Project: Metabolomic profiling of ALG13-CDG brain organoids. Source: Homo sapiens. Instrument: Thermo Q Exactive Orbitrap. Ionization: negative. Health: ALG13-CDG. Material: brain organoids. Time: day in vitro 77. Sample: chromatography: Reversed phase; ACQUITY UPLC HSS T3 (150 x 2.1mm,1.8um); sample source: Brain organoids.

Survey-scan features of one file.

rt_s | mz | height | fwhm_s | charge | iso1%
2133 | 158.939 | 7.0e6 | 50 | - | -
2133 | 119.035 | 3.5e6 | 25 | - | -
2138 | 130.944 | 4.3e6 | 3 | - | -
2143 | 115.921 | 1.1e7 | 13 | - | -
2143 | 221.958 | 1.8e6 | 25 | - | -
2147 | 119.035 | 3.3e6 | 10 | - | -
2148 | 115.921 | 1.0e7 | 4 | - | -
2150 | 115.921 | 1.0e7 | 2 | - | -
2152 | 115.921 | 1.2e7 | 3 | - | -
2152 | 130.944 | 4.7e6 | 20 | - | -
2153 | 87.045 | 4.8e6 | 4 | - | -
2156 | 119.035 | 3.2e6 | 10 | - | -
2158 | 236.971 | 7.9e6 | 41 | - | -
2158 | 221.958 | 2.0e6 | 16 | - | -
2159 | 116.929 | 6.2e6 | 12 | - | -
2161 | 130.944 | 4.5e6 | 2 | - | -
2163 | 130.944 | 4.2e6 | 10 | - | -
2164 | 119.035 | 3.4e6 | 11 | - | -
2165 | 141.017 | 1.7e7 | 4 | - | -
2171 | 119.035 | 3.0e6 | 3 | - | -
2171 | 221.958 | 1.9e6 | 13 | - | -
2175 | 119.035 | 3.4e6 | 4 | - | -
2176 | 141.017 | 1.8e7 | 15 | - | -
2176 | 236.971 | 8.0e6 | 14 | - | -
2176 | 116.929 | 6.7e6 | 2 | - | -
2176 | 130.944 | 4.3e6 | 10 | - | -
2176 | 221.958 | 2.1e6 | 11 | - | -
2178 | 235.978 | 1.0e6 | 19 | - | -
2181 | 119.035 | 3.5e6 | 8 | - | -
2182 | 87.045 | 4.5e6 | 22 | - | -
2183 | 116.929 | 6.6e6 | 7 | - | -
2183 | 130.944 | 3.8e6 | 10 | - | -
2191 | 116.929 | 7.0e6 | 8 | - | -
2191 | 119.035 | 3.3e6 | 8 | - | -
2191 | 221.958 | 2.1e6 | 4 | - | -
2194 | 130.944 | 3.8e6 | 7 | - | -
2194 | 236.971 | 8.5e6 | 26 | - | -
2196 | 141.017 | 1.6e7 | 14 | - | -
2196 | 158.939 | 4.4e6 | 20 | - | -
2196 | 221.958 | 2.2e6 | 10 | - | -
2196 | 119.035 | 3.2e6 | 7 | - | -
2197 | 235.978 | 6.7e5 | 7 | - | -
2203 | 119.035 | 3.5e6 | 11 | - | -
2205 | 115.921 | 9.2e6 | 13 | - | -
2206 | 141.017 | 1.5e7 | 8 | - | -
2213 | 221.958 | 2.1e6 | 7 | - | -
2214 | 87.045 | 3.5e6 | 5 | - | -
2215 | 116.929 | 8.3e6 | 22 | - | -
2215 | 221.958 | 2.2e6 | 4 | - | -
